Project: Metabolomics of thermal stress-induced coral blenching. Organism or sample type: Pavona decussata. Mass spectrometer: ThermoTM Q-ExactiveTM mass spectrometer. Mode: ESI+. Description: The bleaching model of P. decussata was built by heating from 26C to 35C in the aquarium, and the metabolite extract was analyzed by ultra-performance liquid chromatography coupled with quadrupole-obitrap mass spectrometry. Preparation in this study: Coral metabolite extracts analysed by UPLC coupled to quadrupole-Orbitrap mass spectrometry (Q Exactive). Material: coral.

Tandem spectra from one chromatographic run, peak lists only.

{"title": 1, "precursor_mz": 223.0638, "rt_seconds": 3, "mass_to_charge": [56.0740,58.0658,76.8848,78.9568,147.9818,149.0236,165.0540,177.0550,194.1628,197.7737,223.0635], "RelativeIntensity": [0.06,0.08,0.06,0.06,0.14,1.00,0.21,0.40,0.07,0.07,0.61]}

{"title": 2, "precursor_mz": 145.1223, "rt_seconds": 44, "mass_to_charge": [58.9986,60.0562,67.0547,68.9824,70.0657,71.0497,72.0814,84.0812,84.9601,85.0845,86.9931,99.0293,100.0247,105.0035,106.0045,107.0010,117.0398,118.0408,118.9675,119.0194,123.0139,127.0239,127.1119,128.0192,130.0168,135.0502,136.0513,140.0557], "RelativeIntensity": [0.01,0.02,0.02,0.05,0.05,0.02,0.01,0.20,0.01,0.01,0.14,0.04,0.02,0.32,0.03,0.01,1.00,0.08,0.03,0.01,0.09,0.07,0.02,0.09,0.01,0.93,0.08,0.02]}

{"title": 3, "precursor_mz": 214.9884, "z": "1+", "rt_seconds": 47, "mass_to_charge": [70.0656,84.0812,86.9935,105.0034,108.9635,123.0136,129.1023,134.9989,145.0345,147.0138,147.1123,153.0092,154.9687,162.9937,163.9937,165.0244,172.9779,175.0454,182.9623,183.9632,190.9887,191.9897,193.0559,194.9443,200.9730,201.0973,201.9742,205.0044], "RelativeIntensity": [0.04,0.13,0.02,0.06,0.03,0.02,0.03,0.07,0.02,0.04,0.02,0.05,0.02,0.13,0.01,0.06,0.06,0.08,0.10,0.01,1.00,0.16,0.04,0.02,0.48,0.02,0.09,0.01]}

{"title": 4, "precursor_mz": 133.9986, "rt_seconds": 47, "mass_to_charge": [68.9827,69.9834,70.9802,73.0140,77.0088,84.9599,86.9931,87.9938,88.9906,91.0244,101.0085,102.0095,105.0036,106.0043,107.0012,109.0351,119.0191,120.0199,121.0165,123.0140,124.0147,125.0111,128.0194,133.9993], "RelativeIntensity": [0.33,0.06,0.03,0.01,0.01,0.02,0.60,0.13,0.07,0.05,0.04,0.01,1.00,0.22,0.12,0.02,0.43,0.11,0.04,0.20,0.04,0.02,0.01,0.02]}

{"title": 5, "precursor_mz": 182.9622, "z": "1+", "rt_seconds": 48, "mass_to_charge": [84.0812,84.9601,86.9932,105.0036,105.0339,108.9634,113.9640,116.9883,123.0141,126.9734,131.9743,134.9989,135.9997,144.9833,153.0095,154.0102,154.9673,159.9692,162.9938,163.9947,172.9781,173.9790,177.0094,181.0042,182.9635], "RelativeIntensity": [0.05,0.02,0.01,0.04,0.05,0.03,0.03,0.02,0.02,0.01,0.01,0.49,0.08,0.05,0.45,0.07,0.03,0.02,1.00,0.14,0.21,0.03,0.02,0.02,0.03]}

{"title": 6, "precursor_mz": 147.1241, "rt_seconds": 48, "mass_to_charge": [68.9827,70.0657,84.0812,86.9931,87.9939,88.0761,88.9907,91.0244,101.0086,101.0713,105.0036,106.0043,107.0011,109.0348,114.9879,119.0191,119.0372,120.0198,123.0140,124.0146,128.0191,129.0211,130.0975,132.9983,133.9989,137.0296,137.0473,138.0307], "RelativeIntensity": [0.23,0.04,0.02,0.55,0.05,0.02,0.02,0.03,0.05,0.10,1.00,0.08,0.02,0.02,0.02,0.46,0.10,0.04,0.21,0.02,0.02,0.02,0.05,0.27,0.03,0.15,0.09,0.02]}

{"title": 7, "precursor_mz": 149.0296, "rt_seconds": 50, "mass_to_charge": [69.9833,70.9802,84.9601,86.9931,87.9937,88.9906,93.0219,102.0745,102.9705,103.0242,105.0035,106.0042,107.0010,119.0190,120.0198,120.9810,121.0165,121.0347,123.0138,124.0147,125.0113,130.0166,131.0189,133.9991,134.9954,138.0304,139.0267,149.0302], "RelativeIntensity": [0.03,0.07,0.55,0.03,0.10,0.24,0.03,0.02,0.15,0.04,0.14,0.42,1.00,0.03,0.13,0.08,0.37,0.07,0.04,0.15,0.39,0.05,0.10,0.07,0.21,0.06,0.16,0.12]}

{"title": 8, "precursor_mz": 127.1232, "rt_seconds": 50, "mass_to_charge": [68.9827,82.0142,84.0812,86.9931,99.0294,100.0247,105.0035,106.0046,110.0088,117.0399,118.0345,118.0412,123.0141], "RelativeIntensity": [0.38,0.18,0.11,0.65,0.07,0.73,0.84,0.03,0.10,1.00,0.25,0.05,0.19]}

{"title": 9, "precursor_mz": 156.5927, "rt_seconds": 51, "mass_to_charge": [60.0561,68.9826,70.0656,82.0141,86.9930,87.9940,100.0246,101.0251,105.0035,106.0041,110.0089,110.0715,111.0748,118.0350,119.0191,119.0361,123.0139,128.0192,129.0203,132.9979,146.0297,147.0139,147.0308,151.0084], "RelativeIntensity": [0.01,0.05,0.03,0.03,0.27,0.01,0.23,0.03,1.00,0.03,0.04,0.11,0.03,0.13,0.04,0.01,0.32,0.59,0.09,0.02,0.17,0.08,0.03,0.02]}

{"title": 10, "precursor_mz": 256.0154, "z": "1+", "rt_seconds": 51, "mass_to_charge": [65.9483,65.9521,84.0811,84.9600,105.0035,110.0710,123.0139,155.0925,166.0612,167.0931,182.9631,190.9891,195.0887,200.9734,211.1190,218.9836,219.0148,219.9845,221.1039,222.0881,232.9240,232.9989,234.9610,238.1310,239.1138,241.9990,246.9485,250.9348], "RelativeIntensity": [0.03,0.07,0.03,0.01,0.02,0.02,0.01,0.06,0.02,0.03,0.02,0.02,0.04,0.05,0.02,1.00,0.02,0.21,0.03,0.03,0.04,0.02,0.04,0.02,0.14,0.09,0.01,0.04]}

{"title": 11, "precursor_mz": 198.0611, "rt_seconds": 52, "mass_to_charge": [56.9653,69.0704,84.0812,84.9601,86.9933,102.9705,105.0035,106.0042,120.9809,123.0140,128.0186,129.1023,132.9654,138.9914,147.0138,150.9765,159.0497,160.9609,165.0244,166.0258,175.0450,175.0808,176.0465,178.9712,185.0661,188.9554,190.9888,193.0554], "RelativeIntensity": [0.01,0.01,0.04,1.00,0.06,0.24,0.23,0.02,0.14,0.08,0.02,0.01,0.02,0.02,0.20,0.02,0.02,0.02,0.30,0.01,0.25,0.01,0.02,0.04,0.12,0.07,0.10,0.13]}

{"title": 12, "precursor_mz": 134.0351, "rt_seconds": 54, "mass_to_charge": [58.9984,68.9827,69.9833,70.9802,77.0088,84.9601,86.9931,87.9937,88.9906,91.0243,92.0250,101.0086,105.0035,106.0042,107.0011,109.0349,119.0191,120.0199,121.0165,123.0139,124.0147,125.0114,128.0194], "RelativeIntensity": [0.01,0.21,0.04,0.02,0.02,0.02,0.46,0.10,0.05,0.05,0.01,0.03,1.00,0.23,0.11,0.03,0.43,0.11,0.04,0.26,0.06,0.03,0.01]}

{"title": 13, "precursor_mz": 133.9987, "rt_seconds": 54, "mass_to_charge": [58.9984,68.9827,69.9833,70.9802,77.0088,84.9601,86.9931,87.9937,88.9906,91.0243,101.0086,102.0095,105.0035,106.0042,107.0011,109.0348,119.0191,120.0199,121.0164,123.0139,124.0148,125.0111,128.0190,133.9994], "RelativeIntensity": [0.01,0.31,0.05,0.03,0.01,0.03,0.56,0.13,0.07,0.05,0.04,0.01,1.00,0.23,0.13,0.02,0.46,0.11,0.05,0.21,0.05,0.03,0.01,0.02]}

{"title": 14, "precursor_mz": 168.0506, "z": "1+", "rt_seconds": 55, "mass_to_charge": [60.0449,74.0606,84.0812,86.9931,99.0293,100.0246,105.0035,107.0010,117.0399,118.0416,121.0167,123.0138,127.0238,128.0192,129.0204,129.1028,134.9957,135.0502,136.0513,145.0347,146.0374,153.0065,157.0709,159.0502,163.0452,164.0463,168.0506], "RelativeIntensity": [0.02,0.01,0.04,0.03,0.01,0.01,0.07,0.02,0.23,0.01,0.03,0.02,0.04,0.11,0.01,0.01,0.02,0.21,0.02,1.00,0.07,0.02,0.01,0.02,0.38,0.04,0.02]}

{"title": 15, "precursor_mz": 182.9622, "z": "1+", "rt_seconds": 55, "mass_to_charge": [84.0813,84.9600,102.9707,105.0037,105.0336,108.9634,113.9639,116.9889,123.0141,131.9744,134.9989,135.9996,144.9831,153.0095,154.0097,154.9674,158.0146,159.0510,159.9693,162.9938,163.9946,172.9781,173.9790,176.0710,181.0039,182.9633], "RelativeIntensity": [0.04,0.02,0.01,0.04,0.05,0.02,0.03,0.03,0.02,0.03,0.46,0.07,0.05,0.49,0.06,0.04,0.01,0.01,0.02,1.00,0.16,0.19,0.04,0.01,0.03,0.03]}

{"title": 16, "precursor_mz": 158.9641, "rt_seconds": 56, "mass_to_charge": [68.9829,86.9929,87.9939,88.9906,90.9770,99.0294,105.0035,106.0043,107.0011,117.0398,118.0411,119.0190,123.0141,124.0148,125.0113,127.0237,128.0192,130.0168,131.0553,135.0502,136.0511,145.0346,146.0363,149.0658], "RelativeIntensity": [0.02,0.05,0.01,0.02,0.73,0.02,0.12,0.04,0.08,0.39,0.01,0.02,0.03,0.02,0.02,0.04,0.03,0.02,0.01,0.35,0.02,1.00,0.05,0.03]}

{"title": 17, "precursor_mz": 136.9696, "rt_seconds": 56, "mass_to_charge": [56.9701,63.8892,68.9826,81.0702,84.0181,84.0810,86.9930,87.9942,88.9905,91.0245,101.0084,105.0034,106.0044,107.0010,109.0344,119.0191,120.0200,122.0202,123.0139,125.0115], "RelativeIntensity": [0.02,0.02,0.13,0.04,0.02,0.07,0.28,0.02,0.02,0.05,0.05,0.66,0.02,0.05,0.03,1.00,0.04,0.02,0.16,0.02]}

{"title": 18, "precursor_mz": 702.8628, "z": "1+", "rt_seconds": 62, "mass_to_charge": [64.9407,90.9769,158.9640,226.9513,227.9545,294.9386,362.9260,430.9137], "RelativeIntensity": [0.02,0.14,0.22,1.00,0.02,0.06,0.24,0.09]}

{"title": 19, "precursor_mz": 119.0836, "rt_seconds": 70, "mass_to_charge": [50.0296,58.0657,59.0735,60.0769,66.9673,73.0773,80.9215], "RelativeIntensity": [0.06,1.00,1.00,0.09,0.07,0.06,0.07]}

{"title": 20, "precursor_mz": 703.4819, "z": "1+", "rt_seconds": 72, "mass_to_charge": [118.0863,235.1652,236.1685,352.2442,353.2480], "RelativeIntensity": [0.25,1.00,0.05,0.18,0.02]}

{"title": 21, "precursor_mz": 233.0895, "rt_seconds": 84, "mass_to_charge": [100.0760,110.0603,122.0600,126.0314,139.0390,140.0704,152.0704,156.0653,164.0703,168.0654,170.0813,180.0654,182.0810,184.0601,186.0759,187.0839,188.0916,200.0916,201.0950,216.0865,217.0944], "RelativeIntensity": [0.01,0.01,0.03,0.02,0.01,0.06,0.06,0.02,0.03,0.09,0.01,0.03,0.06,0.02,0.92,0.02,0.02,1.00,0.04,0.03,0.05]}

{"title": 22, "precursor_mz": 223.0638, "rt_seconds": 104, "mass_to_charge": [58.0659,70.0099,84.9426,88.9376,93.0701,122.0269,149.0235,165.0551,177.0540,194.1611,223.0638], "RelativeIntensity": [0.11,0.07,0.07,0.08,0.07,0.10,1.00,0.15,0.40,0.08,0.83]}

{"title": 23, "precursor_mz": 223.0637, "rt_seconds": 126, "mass_to_charge": [50.0065,58.0660,126.0370,149.0233,161.8754,165.0553,177.0543,194.1614,223.0634], "RelativeIntensity": [0.06,0.08,0.08,1.00,0.07,0.11,0.43,0.10,0.62]}

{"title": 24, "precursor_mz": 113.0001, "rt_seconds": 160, "mass_to_charge": [58.5995,67.0547,67.5831,67.5861,72.5663,95.0858,95.2671,102.2121,113.0000], "RelativeIntensity": [0.07,0.09,0.07,0.12,0.06,0.08,0.06,0.06,1.00]}

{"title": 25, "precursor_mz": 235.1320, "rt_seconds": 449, "mass_to_charge": [57.0706,70.0655,103.0547,113.9640,120.0809,121.0845,131.9745,175.1194,175.1816,231.9990], "RelativeIntensity": [0.04,0.04,0.04,0.06,1.00,0.07,0.11,0.10,0.04,0.04]}

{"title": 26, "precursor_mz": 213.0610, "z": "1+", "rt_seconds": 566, "mass_to_charge": [55.9350,64.9383,68.9828,69.0705,72.9375,81.0702,85.9704,86.0160,86.9931,87.9275,90.9480,105.0035,106.0044,113.9147,123.0139,124.0150,165.9714,183.9819,203.0773,213.0614], "RelativeIntensity": [0.13,0.02,0.03,0.03,0.04,0.04,0.02,0.02,0.15,0.03,0.03,1.00,0.08,0.03,0.40,0.03,0.05,0.06,0.02,0.09]}

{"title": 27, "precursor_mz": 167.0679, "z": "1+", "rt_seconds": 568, "mass_to_charge": [56.9654,81.0704,84.9600,90.9479,101.1034,106.9638,119.0360,120.0812,139.0754,149.0962,149.1327,152.9697,167.0678], "RelativeIntensity": [0.15,0.09,0.11,0.08,0.07,0.22,0.12,0.15,0.07,0.08,0.12,0.08,1.00]}

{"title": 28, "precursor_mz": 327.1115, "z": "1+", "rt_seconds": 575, "mass_to_charge": [69.0703,70.0656,72.0812,84.0809,86.0966,98.9844,104.1007,110.0714,120.0811,129.1020,165.0221,183.0327,201.0434,202.0460,219.0538,252.8207,309.0999,327.1115], "RelativeIntensity": [0.02,0.04,0.04,0.03,0.09,0.02,0.02,0.03,0.02,0.03,0.02,0.16,1.00,0.04,0.30,0.02,0.11,0.23]}

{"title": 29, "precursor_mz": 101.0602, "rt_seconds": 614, "mass_to_charge": [55.3577,65.0260,80.5364,94.1108,97.6289], "RelativeIntensity": [0.05,1.00,0.06,0.07,0.22]}

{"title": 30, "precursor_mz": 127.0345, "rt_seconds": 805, "mass_to_charge": [56.9654,57.0341,57.0706,64.9495,64.9532,67.0548,69.0704,71.0496,81.0702,84.9601,85.0650,98.9845,102.9707,105.0037,109.0652,109.1015,113.0192,116.9952,117.0398,120.9809,127.0345], "RelativeIntensity": [0.02,0.01,0.01,0.02,0.09,0.03,0.02,0.01,0.05,0.16,0.03,1.00,0.04,0.02,0.02,0.07,0.16,0.04,0.02,0.02,0.06]}

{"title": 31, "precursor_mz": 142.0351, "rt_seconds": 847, "mass_to_charge": [55.0548,55.9350,56.9429,69.0705,71.0496,72.9376,81.0705,83.0860,84.9601,86.9932,90.9481,95.0860,97.1016,100.0247,102.9706,105.0035,108.9584,113.0192,113.9639,118.0352,119.0191,120.9812,123.0143,127.0348,128.0193,130.9666,131.9743,136.9532], "RelativeIntensity": [0.03,0.05,0.23,0.04,0.03,0.48,0.02,0.04,0.25,0.03,0.36,0.04,0.04,0.12,0.07,0.11,0.10,0.11,1.00,0.09,0.02,0.04,0.05,0.03,0.25,0.02,0.75,0.04]}

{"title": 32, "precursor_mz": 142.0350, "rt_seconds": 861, "mass_to_charge": [55.0548,55.9350,56.9429,69.0703,72.9376,73.9379,81.0703,83.0859,84.9601,86.9932,90.9480,95.0857,97.1014,99.9483,100.0246,102.9706,105.0035,108.9585,113.0190,113.9639,118.0350,119.0194,120.9806,123.0139,127.0346,128.0194,131.9743,136.9531], "RelativeIntensity": [0.03,0.06,0.22,0.04,0.54,0.02,0.03,0.05,0.24,0.03,0.34,0.04,0.02,0.03,0.12,0.06,0.11,0.10,0.08,1.00,0.07,0.03,0.03,0.03,0.03,0.24,0.70,0.02]}

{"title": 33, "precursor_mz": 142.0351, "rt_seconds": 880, "mass_to_charge": [55.0548,55.9350,56.9429,69.0704,71.0498,72.9376,81.0703,83.0858,84.9601,85.0650,86.9932,90.9481,95.0858,97.1016,100.0245,102.9708,105.0036,108.9586,113.0190,113.9639,118.0351,120.9810,123.0140,125.9612,127.0345,128.0193,131.9743,136.9534], "RelativeIntensity": [0.05,0.04,0.20,0.03,0.02,0.52,0.04,0.05,0.30,0.02,0.03,0.33,0.05,0.03,0.14,0.08,0.14,0.11,0.11,1.00,0.12,0.05,0.04,0.02,0.03,0.29,0.80,0.04]}

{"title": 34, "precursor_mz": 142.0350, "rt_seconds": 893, "mass_to_charge": [55.0548,55.9350,56.9428,69.0704,72.9376,81.0702,83.0858,84.9601,86.9931,90.9480,95.0859,97.1013,100.0246,102.9706,105.0036,108.9586,113.0191,113.9639,118.0351,119.0190,120.9812,123.0137,124.9534,127.0339,128.0193,131.9742,136.9530,137.0294], "RelativeIntensity": [0.03,0.05,0.23,0.04,0.53,0.04,0.05,0.22,0.03,0.38,0.03,0.03,0.18,0.05,0.16,0.11,0.10,1.00,0.10,0.03,0.03,0.06,0.03,0.03,0.32,0.74,0.04,0.03]}

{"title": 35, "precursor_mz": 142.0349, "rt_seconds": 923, "mass_to_charge": [55.0548,55.9350,56.9429,69.0703,72.9376,81.0703,83.0858,84.9601,86.9931,90.9481,95.0858,97.1013,99.0033,100.0246,102.9705,105.0037,108.9585,113.0192,113.9639,118.0352,119.0191,120.9808,123.0140,127.0346,128.0194,129.0205,131.9743,136.9528], "RelativeIntensity": [0.04,0.04,0.20,0.04,0.52,0.04,0.04,0.29,0.05,0.30,0.03,0.04,0.02,0.17,0.08,0.16,0.10,0.11,1.00,0.10,0.04,0.04,0.08,0.03,0.32,0.02,0.68,0.04]}

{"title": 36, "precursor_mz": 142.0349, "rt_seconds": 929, "mass_to_charge": [55.0548,55.9350,56.9429,69.0704,72.9376,81.0703,83.0858,84.9601,86.9931,90.9481,95.0857,97.1014,100.0247,102.9706,105.0035,108.9587,113.0192,113.9639,118.0351,119.0191,120.9808,123.0139,125.9609,127.0347,128.0194,129.0202,131.9743,136.9530], "RelativeIntensity": [0.04,0.06,0.19,0.04,0.53,0.04,0.05,0.32,0.04,0.34,0.04,0.04,0.18,0.08,0.14,0.11,0.15,1.00,0.12,0.06,0.06,0.05,0.03,0.04,0.36,0.03,0.77,0.04]}

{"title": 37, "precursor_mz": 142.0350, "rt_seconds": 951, "mass_to_charge": [55.0549,55.9352,56.9429,69.0705,72.9377,81.0703,83.0860,84.9601,86.9932,90.9481,95.0860,97.1014,99.0035,100.0247,102.9708,105.0036,108.9587,113.0193,113.9640,118.0350,119.0193,120.9809,123.0142,125.9614,127.0345,128.0194,131.9743,136.9533], "RelativeIntensity": [0.03,0.05,0.23,0.03,0.58,0.03,0.04,0.23,0.03,0.32,0.03,0.02,0.02,0.15,0.06,0.15,0.10,0.10,1.00,0.11,0.04,0.04,0.05,0.02,0.03,0.28,0.75,0.02]}

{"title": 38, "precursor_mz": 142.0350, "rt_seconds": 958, "mass_to_charge": [55.0549,55.9351,56.9429,69.0704,72.9376,81.0703,83.0859,84.9601,86.9934,90.9481,95.0858,99.0035,100.0246,102.9707,105.0036,106.9428,108.9586,113.0191,113.9639,118.0351,119.0192,120.9810,123.0140,127.0347,128.0194,129.0204,131.9744,136.9533], "RelativeIntensity": [0.03,0.05,0.21,0.02,0.51,0.02,0.02,0.22,0.04,0.31,0.02,0.02,0.13,0.05,0.15,0.02,0.09,0.10,1.00,0.08,0.03,0.04,0.05,0.03,0.30,0.02,0.74,0.02]}

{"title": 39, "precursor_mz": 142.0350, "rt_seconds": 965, "mass_to_charge": [55.0549,55.9350,56.9429,69.0704,72.9376,81.0703,83.0859,84.9601,86.9932,90.9481,95.0858,97.1015,99.0036,100.0247,102.9706,105.0036,108.9586,113.0191,113.9639,118.0351,119.0192,120.9809,123.0139,127.0345,128.0193,129.0200,131.9743,136.9532], "RelativeIntensity": [0.04,0.05,0.21,0.03,0.54,0.03,0.04,0.31,0.04,0.33,0.03,0.03,0.02,0.16,0.08,0.15,0.11,0.12,1.00,0.08,0.04,0.06,0.07,0.04,0.32,0.03,0.80,0.03]}

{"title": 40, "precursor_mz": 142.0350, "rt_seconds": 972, "mass_to_charge": [55.0548,55.9351,56.9429,69.0703,72.9376,81.0703,83.0859,84.9601,86.9932,90.9480,95.0860,97.1013,99.0035,100.0246,102.9705,105.0035,108.9586,113.0193,113.9639,118.0351,119.0190,120.9808,123.0139,127.0351,128.0193,129.0203,131.9743,136.9532], "RelativeIntensity": [0.04,0.05,0.22,0.03,0.57,0.03,0.04,0.34,0.05,0.36,0.03,0.03,0.03,0.17,0.09,0.16,0.13,0.11,1.00,0.09,0.05,0.06,0.05,0.05,0.35,0.03,0.77,0.05]}

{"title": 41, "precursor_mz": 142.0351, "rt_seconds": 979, "mass_to_charge": [55.0548,55.9351,56.9429,69.0704,72.9377,81.0703,83.0858,84.9601,86.9931,90.9481,95.0856,97.1015,99.0036,100.0247,102.9706,105.0035,108.9586,113.0192,113.9640,118.0351,119.0193,120.9811,123.0141,127.0347,128.0193,129.0205,131.9744,136.9533], "RelativeIntensity": [0.04,0.05,0.23,0.03,0.53,0.03,0.04,0.26,0.07,0.35,0.03,0.03,0.03,0.18,0.07,0.17,0.12,0.12,1.00,0.11,0.04,0.03,0.05,0.06,0.39,0.03,0.77,0.04]}

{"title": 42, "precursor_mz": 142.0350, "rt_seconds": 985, "mass_to_charge": [55.0549,55.9351,56.9429,69.0704,72.9376,81.0703,83.0860,84.9601,86.9931,90.9481,95.0859,97.1015,99.0034,100.0247,102.9705,105.0036,108.9586,113.0191,113.9640,114.9650,118.0350,119.0190,120.9812,123.0140,127.0348,128.0194,131.9743,136.9532], "RelativeIntensity": [0.04,0.05,0.21,0.03,0.49,0.03,0.04,0.31,0.04,0.34,0.02,0.03,0.03,0.19,0.08,0.16,0.10,0.11,1.00,0.02,0.10,0.05,0.04,0.05,0.04,0.37,0.69,0.04]}

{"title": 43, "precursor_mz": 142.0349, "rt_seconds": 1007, "mass_to_charge": [55.0550,55.9350,56.9429,69.0703,72.9376,81.0702,83.0859,84.9601,86.9929,90.9480,95.0493,95.0860,99.0034,100.0246,102.9706,105.0036,108.9584,110.0090,113.0191,113.9638,118.0352,119.0191,120.9809,123.0140,127.0351,128.0193,131.9743,136.9533], "RelativeIntensity": [0.03,0.04,0.23,0.04,0.54,0.03,0.04,0.27,0.06,0.35,0.03,0.03,0.04,0.23,0.10,0.21,0.11,0.03,0.13,1.00,0.11,0.05,0.05,0.08,0.06,0.42,0.72,0.03]}

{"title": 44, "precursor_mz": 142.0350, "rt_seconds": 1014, "mass_to_charge": [55.0548,55.9350,56.9429,67.0547,72.9376,81.0703,83.0859,84.9601,86.9932,90.9480,95.0493,95.0860,97.1015,99.0034,100.0246,102.9704,105.0036,108.9584,113.0191,113.9639,118.0352,119.0192,120.9810,123.0136,127.0344,128.0193,131.9742,136.9533], "RelativeIntensity": [0.04,0.05,0.21,0.02,0.55,0.03,0.05,0.31,0.04,0.30,0.03,0.04,0.03,0.03,0.18,0.09,0.20,0.10,0.13,1.00,0.10,0.05,0.05,0.06,0.06,0.38,0.72,0.03]}

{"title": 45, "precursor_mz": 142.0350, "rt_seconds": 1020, "mass_to_charge": [55.0548,55.9350,56.9429,69.0703,72.9376,81.0701,84.9601,86.9932,90.9480,95.0860,97.1014,99.0035,100.0247,102.9704,105.0036,108.9584,113.0192,113.9639,118.0350,119.0190,120.9809,123.0138,124.9532,127.0347,128.0193,129.0201,131.9743,136.9531], "RelativeIntensity": [0.03,0.05,0.24,0.04,0.58,0.02,0.33,0.05,0.33,0.03,0.03,0.04,0.23,0.08,0.21,0.10,0.14,1.00,0.13,0.06,0.05,0.08,0.02,0.06,0.40,0.04,0.80,0.04]}

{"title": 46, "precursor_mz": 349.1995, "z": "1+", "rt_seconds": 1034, "mass_to_charge": [79.0548,171.0508,189.0615,313.1650,314.1676,331.1766,349.1988], "RelativeIntensity": [0.02,0.02,0.06,0.13,0.03,0.09,1.00]}

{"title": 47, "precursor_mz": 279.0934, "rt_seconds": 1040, "mass_to_charge": [57.0704,149.0235,150.0268,219.0573,247.1306,248.1348,279.0934], "RelativeIntensity": [0.01,0.15,0.01,0.05,0.12,0.01,1.00]}

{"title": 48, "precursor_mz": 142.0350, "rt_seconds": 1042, "mass_to_charge": [55.0548,55.9350,56.9429,66.0567,69.0704,72.9376,81.0703,82.0143,84.9602,86.9930,90.9481,95.0857,97.1015,100.0247,102.9706,105.0036,108.9587,110.0090,113.0192,113.9640,118.0352,119.0188,120.9808,123.0140,127.0349,128.0194,131.9743,136.9532], "RelativeIntensity": [0.03,0.04,0.25,0.09,0.03,0.56,0.03,0.03,0.37,0.08,0.36,0.03,0.03,0.26,0.09,0.23,0.12,0.04,0.16,1.00,0.14,0.05,0.05,0.08,0.07,0.47,0.81,0.05]}

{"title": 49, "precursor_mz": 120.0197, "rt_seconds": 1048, "mass_to_charge": [55.9350,68.9826,72.9376,77.0087,84.9602,86.9930,88.9530,91.0546,92.0576,105.0035,106.0041,106.9636,107.0009,111.0233,120.0210], "RelativeIntensity": [0.09,0.09,0.05,0.06,0.18,0.25,0.30,0.67,0.09,1.00,0.34,0.07,0.16,0.05,0.08]}

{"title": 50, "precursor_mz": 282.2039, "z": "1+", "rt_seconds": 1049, "mass_to_charge": [57.0703,65.0147,89.0599,127.8812,177.0539,250.1777,250.2046,251.1812,282.2030], "RelativeIntensity": [0.02,0.01,0.01,0.02,0.05,1.00,0.03,0.09,0.52]}

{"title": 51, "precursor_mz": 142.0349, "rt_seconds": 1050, "mass_to_charge": [55.9350,56.9429,69.0703,72.9376,81.0703,83.0859,84.9602,86.9933,90.9481,95.0859,97.1015,99.0034,100.0247,102.9708,105.0036,108.9586,110.0088,113.0193,113.9639,118.0350,119.0192,120.9810,123.0139,127.0346,128.0194,129.0206,131.9743,136.9531], "RelativeIntensity": [0.03,0.23,0.04,0.53,0.04,0.05,0.38,0.07,0.36,0.05,0.03,0.03,0.24,0.11,0.21,0.09,0.03,0.15,1.00,0.14,0.05,0.06,0.08,0.07,0.50,0.03,0.83,0.04]}
